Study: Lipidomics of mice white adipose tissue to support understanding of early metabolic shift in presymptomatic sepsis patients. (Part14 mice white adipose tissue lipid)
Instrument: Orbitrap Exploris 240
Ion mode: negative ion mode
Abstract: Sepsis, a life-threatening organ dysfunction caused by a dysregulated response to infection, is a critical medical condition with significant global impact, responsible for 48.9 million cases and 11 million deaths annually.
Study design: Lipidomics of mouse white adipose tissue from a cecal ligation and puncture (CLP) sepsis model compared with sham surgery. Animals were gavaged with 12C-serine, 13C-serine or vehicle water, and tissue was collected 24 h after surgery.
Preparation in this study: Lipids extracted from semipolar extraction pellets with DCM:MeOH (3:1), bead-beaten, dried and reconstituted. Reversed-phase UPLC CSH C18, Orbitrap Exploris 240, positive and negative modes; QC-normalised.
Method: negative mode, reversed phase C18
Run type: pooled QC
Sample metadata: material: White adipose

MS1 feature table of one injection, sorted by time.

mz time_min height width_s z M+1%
201.802 0.54 1.5e6 3 - -
219.845 0.54 1.1e6 8 - -
221.842 0.54 6.8e5 10 - -
257.819 0.54 6.3e5 3 - -
255.822 0.54 6.2e5 3 - -
222.811 0.55 2.6e6 3 - -
241.824 0.55 2.1e6 2 - -
207.837 0.55 1.7e6 4 - -
205.840 0.55 1.7e6 4 - -
243.820 0.55 1.6e6 2 - -
242.898 0.55 7.9e5 3 - -
209.834 0.55 5.7e5 4 - -
244.895 0.55 4.8e5 3 - -
216.822 0.55 4.2e5 3 - -
278.828 0.55 3.8e5 3 - -
228.846 0.57 7.9e5 3 - -
230.843 0.57 5.4e5 3 - -
206.855 0.57 2.9e5 3 - -
217.866 0.59 4.7e5 7 - -
210.950 0.61 8.3e5 9 - -
256.955 0.61 7.5e5 4 - -
221.025 0.61 3.9e5 3 - -
301.914 0.62 1.4e6 5 1 11
311.942 0.62 4.5e5 4 1 15
347.919 0.62 4.5e5 4 - -
291.885 0.63 1.5e6 5 - -
282.989 0.63 1.3e6 4 1 8
293.882 0.63 1.1e6 5 - -
451.016 0.63 8.7e5 4 1 25
300.999 0.63 6.1e5 4 - -
337.890 0.63 5.8e5 5 1 19
329.859 0.63 5.6e5 4 - -
327.862 0.63 5.6e5 5 - -
469.941 0.63 4.8e5 3 - -
339.956 0.64 1.1e6 5 1 19
225.008 0.64 1.0e6 5 - -
331.924 0.64 9.7e5 5 1 18
385.961 0.64 7.6e5 5 - -
461.977 0.64 6.5e5 4 1 44
431.985 0.64 4.8e5 5 - -
330.926 0.64 3.9e5 5 - -
405.925 0.64 3.2e5 5 - -
311.002 0.65 3.0e6 5 1 15
329.927 0.65 2.4e6 5 - -
224.027 0.65 1.3e6 5 - -
365.903 0.65 1.2e6 5 1 23
225.025 0.65 9.8e5 5 - -
241.039 0.65 9.1e5 5 - -
479.030 0.65 7.0e5 4 1 28
497.954 0.65 5.7e5 4 1 49
507.983 0.65 5.1e5 4 1 31
421.956 0.65 4.4e5 5 1 28
228.960 0.65 3.6e5 6 - -
403.031 0.65 3.3e5 5 1 26
535.996 0.66 1.7e6 4 1 44
299.934 0.66 1.7e6 6 - -
375.932 0.66 1.6e6 5 1 19
384.000 0.66 9.9e5 4 1 23
319.080 0.66 9.7e5 5 1 13
459.998 0.66 9.0e5 4 1 34
289.906 0.66 6.7e5 6 1 17
301.931 0.66 6.6e5 6 1 16
387.000 0.66 4.3e5 5 1 27
327.976 0.66 4.1e5 5 - -
309.963 0.67 1.2e6 6 1 15
610.015 0.70 6.4e5 5 1 53
684.034 0.72 1.7e6 3 1 61
300.963 0.72 1.3e6 5 1 12
439.922 0.72 1.1e6 3 - -
441.920 0.72 6.8e5 3 1 26
401.950 0.72 6.1e5 4 1 25
407.939 0.72 4.9e5 3 - -
323.970 0.72 4.8e5 4 - -
371.041 0.72 3.7e5 3 - -
426.952 0.72 3.5e5 3 - -
534.018 0.72 3.2e5 3 1 51
433.006 0.73 1.2e6 4 1 26
686.013 0.73 5.7e5 3 1 45
441.901 0.73 3.9e5 4 - -
411.979 0.73 3.6e5 4 - -
299.043 0.74 2.8e6 4 1 20
209.155 0.74 8.0e5 3 - -
420.250 0.74 7.8e5 3 - -
451.931 0.74 4.3e5 4 1 43
267.002 0.74 3.3e5 5 - -
325.967 0.74 2.9e5 3 - -
317.037 0.75 2.2e6 3 1 19
315.058 0.75 2.2e6 3 1 25
373.045 0.75 1.7e6 5 1 28
574.038 0.75 1.7e6 3 1 29
538.061 0.75 1.5e6 3 1 32
203.087 0.75 1.1e6 4 - -
374.245 0.75 1.0e6 3 - -
351.034 0.75 1.0e6 4 1 22
253.144 0.75 7.9e5 3 - -
311.169 0.75 7.6e5 3 - -
325.184 0.75 7.1e5 3 - -
339.074 0.75 6.4e5 2 - -
569.209 0.75 6.3e5 3 - -
421.226 0.75 5.3e5 3 - -
363.042 0.75 5.2e5 3 - -
335.117 0.75 5.0e5 3 - -
353.014 0.75 4.5e5 3 - -
429.050 0.75 4.4e5 5 - -
338.984 0.75 4.2e5 5 - -
529.166 0.75 4.1e5 3 - -
548.091 0.75 3.8e5 2 - -
269.131 0.75 3.7e5 3 - -
520.268 0.75 3.0e5 3 - -
226.007 0.76 2.9e6 3 1 9
224.027 0.76 1.9e6 5 1 11
227.004 0.76 1.8e6 4 - -
357.013 0.76 1.6e6 3 1 25
375.024 0.76 1.3e6 4 1 24
433.964 0.76 9.8e5 5 1 31
321.982 0.76 9.7e5 5 1 22
240.059 0.76 7.4e5 3 - -
578.032 0.76 5.2e5 3 - -
447.063 0.76 5.1e5 4 1 42
361.063 0.76 4.3e5 3 - -
404.150 0.76 4.2e5 3 - -
339.200 0.76 3.8e5 4 - -
451.969 0.76 3.2e5 5 - -
502.859 0.76 2.9e5 14 - -
608.036 0.77 2.6e6 5 1 56
459.980 0.77 1.2e6 3 1 31
503.085 0.77 1.2e6 4 1 45
530.043 0.77 9.8e5 4 1 37
381.987 0.77 8.2e5 5 1 15
423.935 0.77 7.7e5 5 1 28
405.011 0.77 5.5e5 5 1 35
241.057 0.77 5.3e5 5 - -
297.153 0.77 4.4e5 6 - -
339.056 0.77 3.6e5 4 1 33
329.029 0.77 3.1e5 4 - -
449.951 0.78 1.5e6 3 1 31
301.006 0.78 1.4e6 4 - -
371.958 0.78 8.0e5 4 - -
685.032 0.78 6.0e5 3 - -
265.148 0.78 5.2e5 3 - -
377.947 0.78 4.0e5 5 1 39
427.032 0.78 4.0e5 4 - -
668.002 0.78 3.8e5 5 - -
517.986 0.78 3.2e5 5 - -
363.924 0.79 2.7e6 6 1 20
505.047 0.79 9.3e5 3 1 28
461.019 0.79 9.3e5 3 - -
479.943 0.79 8.2e5 3 - -
327.034 0.79 5.6e5 5 - -
515.919 0.79 4.7e5 2 - -
396.959 0.79 4.4e5 3 - -
328.956 0.79 4.4e5 4 - -
444.988 0.79 4.0e5 4 - -
399.036 0.79 3.1e5 7 - -
568.014 0.80 1.5e6 4 1 46
549.090 0.80 1.2e6 3 - -
367.918 0.80 5.8e5 5 - -
490.993 0.80 5.2e5 7 1 39
299.150 0.80 4.5e5 3 - -
553.962 0.80 2.9e5 4 - -
507.024 0.80 2.9e5 3 - -
463.912 0.81 3.7e5 5 - -
523.970 0.81 3.2e5 4 - -
566.014 0.81 3.0e5 4 - -
409.930 0.82 2.9e6 5 1 21
419.959 0.82 2.9e6 5 1 22
818.110 0.82 2.5e6 3 - -
373.039 0.82 2.4e6 3 - -
819.110 0.82 2.1e6 3 1 63
285.065 0.82 1.8e6 3 - -
429.987 0.82 1.5e6 4 1 21
401.898 0.82 1.0e6 5 1 17
283.066 0.82 1.0e6 3 - -
622.052 0.82 8.0e5 3 1 47
451.016 0.82 7.3e5 4 1 32
401.992 0.82 6.4e5 4 - -
413.924 0.82 6.1e5 4 1 16
612.024 0.82 6.1e5 3 - -
391.964 0.82 5.1e5 4 - -
565.013 0.82 5.0e5 5 - -
367.987 0.82 4.4e5 3 - -
674.030 0.82 3.9e5 3 1 69
375.039 0.82 3.7e5 8 - -
389.076 0.82 3.3e5 4 - -
459.912 0.82 3.3e5 4 - -
583.937 0.82 3.1e5 5 - -
469.021 0.82 3.0e5 4 - -
407.933 0.82 2.9e5 4 - -
487.993 0.83 2.9e6 6 1 36
682.054 0.83 1.4e6 5 1 59
603.991 0.83 1.2e6 4 1 55
399.901 0.83 8.8e5 5 1 26
415.086 0.83 7.2e5 4 1 18
469.941 0.83 4.3e5 5 - -
417.046 0.83 4.3e5 4 1 20
434.010 0.83 4.0e5 5 - -
607.986 0.83 3.8e5 4 1 37
417.962 0.83 3.1e5 6 - -
444.040 0.83 2.9e5 4 - -
500.971 0.83 2.9e5 6 - -
